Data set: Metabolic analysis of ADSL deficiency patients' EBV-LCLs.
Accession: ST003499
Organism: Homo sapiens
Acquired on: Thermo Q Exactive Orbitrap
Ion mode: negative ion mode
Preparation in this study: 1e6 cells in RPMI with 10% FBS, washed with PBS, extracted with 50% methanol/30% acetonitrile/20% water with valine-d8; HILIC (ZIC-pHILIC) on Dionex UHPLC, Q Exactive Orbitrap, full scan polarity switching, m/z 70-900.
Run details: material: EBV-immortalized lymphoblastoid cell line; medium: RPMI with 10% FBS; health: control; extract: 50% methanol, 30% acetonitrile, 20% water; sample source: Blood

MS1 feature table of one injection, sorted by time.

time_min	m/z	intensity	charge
4.45	116.035	5.7e5	-
4.45	160.062	1.9e5	-
4.45	154.051	6.5e4	-
4.48	124.992	2.9e5	-
4.48	119.035	1.6e5	-
4.48	176.002	1.4e5	-
4.48	226.761	1.1e5	-
4.48	208.020	6.2e4	-
4.50	320.011	2.2e5	-
4.50	114.936	1.5e5	-
4.50	149.046	8.8e4	-
4.52	73.030	4.7e5	-
4.52	189.041	4.3e5	-
4.52	76.970	3.1e5	-
4.56	96.985	8.4e4	-
4.58	129.092	6.7e5	1
4.60	95.980	3.9e5	-
4.60	178.072	2.0e5	-
4.62	167.035	6.7e4	-
4.64	304.053	2.6e5	-
4.66	96.978	2.9e5	-
4.66	125.900	2.3e5	-
4.69	267.074	7.7e5	1
4.69	283.164	1.2e5	-
4.69	170.079	1.2e5	-
4.71	131.091	9.2e5	1
4.71	78.919	2.3e5	-
4.71	214.070	9.7e4	-
4.73	102.056	6.2e5	-
4.75	102.020	3.4e5	-
4.77	76.970	3.1e5	-
4.77	80.917	2.6e5	-
4.77	97.030	7.3e4	-
4.77	130.082	7.0e4	-
4.79	73.030	4.6e5	-
4.79	219.141	6.5e4	-
4.79	301.121	6.4e4	-
4.81	250.037	1.2e5	-
4.85	83.036	7.9e4	-
4.85	140.035	6.2e4	-
4.88	170.997	6.1e5	-
4.88	125.900	2.1e5	-
4.88	322.009	2.0e5	-
4.88	188.036	1.6e5	-
4.90	203.068	3.6e5	-
4.90	137.036	1.6e5	-
4.92	219.186	1.1e5	-
4.92	219.208	7.1e4	-
4.92	232.026	6.9e4	-
4.94	129.092	6.6e5	-
4.94	121.051	3.1e5	-
4.94	116.960	7.7e4	-
4.94	444.200	6.7e4	-
4.96	76.970	2.8e5	-
4.96	150.040	9.9e4	-
4.98	125.900	1.8e5	-
5.00	190.016	8.2e4	-
5.02	73.030	4.3e5	-
5.04	78.919	2.5e5	-
5.04	195.906	1.3e5	-
5.06	84.009	7.6e5	-
5.06	102.056	6.1e5	-
5.06	157.025	1.4e5	-
5.09	95.980	4.4e5	-
5.09	113.036	1.1e5	-
5.11	194.906	7.3e5	-
5.11	73.030	4.4e5	-
5.11	156.943	6.8e4	-
5.13	219.186	1.1e5	-
5.15	115.040	4.4e5	-
5.15	174.955	2.0e5	-
5.15	117.929	8.5e4	-
5.15	244.906	6.2e4	-
5.17	206.047	2.0e5	-
5.17	400.869	1.3e5	-
5.17	272.884	1.2e5	-
5.19	129.092	6.2e5	-
5.19	219.164	1.1e5	-
5.19	214.022	8.1e4	-
5.21	80.917	2.8e5	-
5.23	203.083	7.6e5	1
5.23	125.900	2.2e5	-
5.25	225.065	7.3e4	-
5.28	219.142	6.0e4	-
5.30	102.056	6.4e5	-
5.30	124.040	1.1e5	-
5.30	259.130	6.4e4	-
5.32	96.978	3.1e5	-
5.32	180.034	1.7e5	-
5.32	381.204	8.0e4	-
5.34	94.984	6.7e4	-
5.34	194.940	6.0e4	-
5.36	235.954	2.1e5	-
5.38	162.960	5.4e5	-
5.38	76.970	3.1e5	-
5.40	118.051	6.7e4	-
5.40	135.971	6.0e4	-
5.42	128.035	6.8e5	-
5.42	102.056	6.3e5	-
5.42	173.957	2.9e5	1
5.45	116.929	6.1e5	-
5.45	125.900	2.6e5	-
5.47	310.903	6.3e4	-
5.51	154.947	3.8e5	-
5.51	140.978	1.3e5	-
5.53	242.078	1.4e5	-
5.53	377.983	9.3e4	-
5.53	272.922	6.3e4	-
5.57	169.123	6.2e4	-
5.59	73.030	4.6e5	-
5.59	85.030	4.2e5	-
5.59	283.078	1.4e5	-
5.59	233.924	7.6e4	-
5.59	94.984	6.1e4	-
5.62	125.900	1.8e5	-
5.62	219.186	1.1e5	-
5.62	93.018	5.9e4	-
5.64	116.072	4.2e5	-
5.64	76.970	3.1e5	-
5.64	268.925	8.9e4	-
5.64	313.931	8.3e4	-
5.66	228.932	5.6e5	-
5.66	243.062	3.6e5	1
5.66	188.939	2.6e5	-
5.66	294.904	1.9e5	-
5.66	206.950	1.4e5	-
5.66	312.012	1.2e5	-
5.66	219.164	1.2e5	-
5.66	312.915	1.1e5	-
5.66	290.030	9.3e4	-
5.66	134.973	7.1e4	-
5.68	129.092	6.9e5	-
5.68	334.897	2.2e5	-
5.68	146.082	1.3e5	-
5.72	78.919	5.6e5	-
5.72	80.917	5.5e5	-
5.72	73.030	4.8e5	-
5.72	105.019	2.1e5	-
5.72	160.849	7.4e4	-
5.74	102.056	6.3e5	-
5.80	80.917	7.5e5	-
5.80	78.919	6.5e5	-
5.80	191.104	1.0e5	-
5.85	73.030	4.5e5	-
5.85	96.978	2.9e5	-
5.85	330.862	9.5e4	-
5.85	249.782	7.7e4	-
5.87	169.850	7.6e5	-
5.87	167.852	5.7e5	-
5.87	142.917	4.6e5	-
5.87	115.040	4.4e5	-
5.87	254.882	4.0e5	-
5.87	80.012	3.8e5	-
5.87	171.848	2.4e5	-
5.87	300.009	1.4e5	-
5.87	233.078	5.9e4	-
5.89	125.125	6.2e5	-
5.89	140.919	4.7e5	-
5.89	156.067	1.6e5	-
5.89	332.860	8.8e4	-
5.89	258.782	7.9e4	-
5.91	268.740	8.5e4	-
5.91	163.897	6.6e4	-
5.93	252.884	3.7e5	-
5.93	263.183	7.5e4	-
5.95	78.919	7.2e5	-
5.95	129.092	6.4e5	-
5.95	149.046	2.1e5	-
5.95	124.108	7.1e4	-
5.95	336.051	6.2e4	-
5.95	124.135	5.9e4	-
5.97	165.019	4.2e5	-
5.97	302.007	1.4e5	-
5.97	219.187	1.1e5	-
5.97	315.002	6.1e4	-
5.97	463.128	6.1e4	-
5.99	146.966	2.7e5	-
5.99	266.741	9.2e4	-
5.99	171.031	6.4e4	-
6.04	78.919	5.8e5	-
6.04	73.030	4.7e5	-
6.04	124.126	1.3e5	-
6.04	208.104	9.7e4	-
6.04	260.129	8.0e4	-
6.04	144.067	8.0e4	-
6.06	129.092	6.7e5	-
6.06	123.116	4.7e5	-
6.06	298.087	2.5e5	-
6.06	164.114	1.7e5	-
6.06	204.913	7.4e4	-
6.06	269.103	6.4e4	-
6.08	76.970	3.2e5	-
6.08	271.234	1.5e5	-
6.10	96.970	7.2e5	-
6.10	125.900	5.2e5	-
6.10	116.929	4.3e5	-
6.12	95.980	4.5e5	-
6.12	124.117	1.2e5	-
6.12	124.136	1.0e5	-
6.16	102.056	6.4e5	1
6.16	76.970	2.7e5	-
6.16	127.897	1.9e5	-
6.16	223.798	1.5e5	-
6.16	220.008	1.5e5	-
6.16	125.119	9.8e4	-
6.16	93.019	8.6e4	-
6.16	225.796	8.2e4	-
6.18	98.967	6.5e5	-
6.18	151.061	2.5e5	-
6.18	221.801	1.0e5	-
6.18	261.167	6.0e4	-
6.20	214.783	8.6e4	-
6.20	135.025	5.9e4	-
6.22	85.030	3.9e5	-
6.22	325.985	6.8e4	-
6.24	197.808	2.1e5	-
6.27	115.059	2.5e5	-
6.27	216.781	6.6e4	-
6.29	92.928	2.0e5	-
6.29	180.926	1.7e5	-
6.29	246.898	8.9e4	-
6.29	182.923	5.9e4	-
6.31	125.900	2.8e5	-
6.31	94.925	2.1e5	-
6.31	110.000	1.2e5	-
6.31	158.944	5.9e4	-
6.33	172.015	1.3e5	-
6.33	308.996	1.3e5	-
6.33	198.892	1.0e5	-
6.33	200.890	7.5e4	-
6.33	288.022	6.1e4	-
6.35	224.013	9.9e4	-
6.37	195.811	1.7e5	-
6.39	92.928	7.5e5	-
6.39	85.030	3.8e5	-
6.39	96.977	2.3e5	-
6.39	88.049	9.9e4	-
6.41	251.918	1.2e5	-
6.41	189.077	9.0e4	-
6.41	176.843	6.8e4	-
6.41	253.915	5.9e4	-
6.43	114.059	1.2e5	-
6.43	238.049	1.2e5	-
6.43	114.052	1.1e5	-
6.43	172.842	9.2e4	-
6.43	174.839	9.0e4	-
6.43	191.056	8.6e4	-
6.43	333.112	7.6e4	-
6.43	311.102	6.5e4	-
6.45	240.065	2.6e5	-
6.45	249.920	2.1e5	-
6.45	137.892	1.9e5	-
6.45	247.923	1.8e5	-
6.45	153.869	9.5e4	-
6.48	147.030	1.6e5	-
6.48	258.056	1.4e5	-
6.48	96.974	1.1e5	-
6.48	125.900	1.1e5	-
6.48	114.061	6.3e4	-
6.50	103.999	6.2e5	-
6.50	174.829	5.1e5	-
6.50	173.829	4.8e5	-
6.50	176.826	1.9e5	-
6.50	184.061	1.3e5	-
6.50	242.062	9.5e4	-
6.50	155.866	8.9e4	-
6.50	132.921	7.8e4	-
6.50	386.183	7.7e4	-
6.50	270.075	7.5e4	-
6.50	347.138	7.2e4	-
6.50	411.090	7.0e4	-
6.52	100.986	8.6e5	-
6.52	130.957	6.7e5	-
6.52	135.895	5.0e5	-
6.52	140.072	2.6e5	-
6.52	154.037	1.0e5	-
6.52	185.022	9.3e4	-
6.52	243.088	9.3e4	-
6.52	328.169	8.0e4	-
6.52	119.947	7.1e4	-
6.52	115.053	7.1e4	-
6.52	231.088	6.8e4	-
6.52	220.083	6.7e4	-
6.54	256.060	4.5e5	-
6.54	266.804	2.9e5	-
6.54	329.153	1.2e5	-
6.54	261.055	8.8e4	-
6.54	160.842	7.9e4	-
6.54	233.103	7.8e4	-
6.54	267.076	6.8e4	-
6.56	417.181	3.3e5	1
6.56	192.088	1.9e5	-
6.56	281.091	1.0e5	-
6.56	227.093	9.6e4	-
6.56	244.119	8.7e4	-
6.56	216.088	6.8e4	-
6.56	72.993	6.7e4	-
6.58	208.845	1.3e5	-
6.58	324.763	1.2e5	-
6.58	199.007	1.0e5	-
6.58	191.020	1.0e5	-
6.58	259.059	7.7e4	-
6.58	204.088	7.7e4	-
6.58	140.986	6.0e4	-
6.60	132.954	3.0e5	-
6.60	135.035	1.1e5	-
6.60	444.675	1.0e5	-
6.60	229.072	9.2e4	-
6.60	125.900	8.6e4	-
6.60	177.034	7.2e4	-
6.62	75.009	2.1e5	-
6.62	98.974	1.8e5	-
6.62	118.952	1.6e5	-
6.62	242.104	1.2e5	-
6.62	226.049	9.0e4	-
6.64	268.801	4.7e5	-
6.64	152.872	3.2e5	-
6.66	98.975	1.7e5	-
6.66	330.754	8.2e4	-
6.66	446.672	7.7e4	-
6.69	275.099	2.6e5	1
6.69	154.869	2.5e5	-
6.69	328.757	2.3e5	-
6.69	96.977	2.1e5	-
6.69	326.760	2.1e5	-
6.69	212.840	1.2e5	-
6.69	274.105	1.1e5	-
6.69	215.056	9.7e4	-
6.69	120.949	8.8e4	-
6.69	219.164	7.8e4	-
6.69	419.934	7.1e4	-
6.69	316.141	6.2e4	-
6.69	423.928	5.9e4	-
6.71	270.798	3.4e5	-
6.71	96.960	1.5e5	-
6.71	386.716	1.4e5	-
6.71	363.972	1.0e5	-
6.71	126.905	8.5e4	-
6.71	421.931	7.9e4	-
6.71	223.109	7.9e4	-
6.71	108.938	7.4e4	-
6.73	272.795	1.5e5	-
6.73	388.713	8.9e4	-
6.73	504.630	8.5e4	-
6.73	281.129	6.3e4	-
6.75	273.102	7.3e5	-
6.75	99.926	1.1e5	-
6.75	384.719	1.0e5	-
6.75	135.025	1.0e5	-
6.75	479.890	6.7e4	-
6.75	162.839	6.0e4	-
6.77	188.093	4.3e5	-
6.77	239.004	1.3e5	-
6.77	316.981	9.9e4	-
6.77	502.633	8.1e4	-
6.77	174.955	7.8e4	-
6.77	226.109	7.7e4	-
6.77	150.033	6.4e4	-
6.79	130.957	7.1e5	-
6.79	212.929	3.3e5	-
6.79	268.902	2.4e5	-
6.79	154.947	2.0e5	-
6.79	234.922	1.1e5	-
6.81	287.912	4.7e5	1
6.81	364.890	4.1e5	1
6.81	336.899	1.8e5	1
6.81	310.902	1.5e5	-
6.81	270.899	1.2e5	-
6.81	290.906	1.1e5	-
6.81	173.957	9.7e4	-
6.81	442.677	7.8e4	-
6.81	98.964	7.1e4	-
6.81	219.187	7.0e4	-
6.81	442.867	6.9e4	-
6.81	390.887	6.4e4	-
6.83	312.909	3.2e5	1
6.83	233.924	1.6e5	-
6.83	306.013	1.2e5	-
6.83	318.061	1.1e5	-
6.83	311.913	9.2e4	-
6.83	346.879	8.6e4	-
6.83	154.928	7.3e4	-
6.83	78.959	7.2e4	-
6.83	282.085	7.1e4	-
6.83	560.592	7.1e4	-
6.83	500.636	6.3e4	-
6.83	562.589	6.3e4	-
6.85	174.947	4.5e5	-
6.85	210.842	2.1e5	-
6.85	253.087	2.1e5	-
6.85	252.942	1.5e5	-
6.85	361.975	1.0e5	-
6.85	178.054	8.6e4	-
6.85	136.877	7.1e4	-
6.85	292.892	6.6e4	-
6.85	234.931	6.5e4	-
6.85	249.058	5.9e4	-
6.87	152.884	3.8e5	-
6.87	142.051	2.6e5	-
6.87	205.075	1.9e5	-
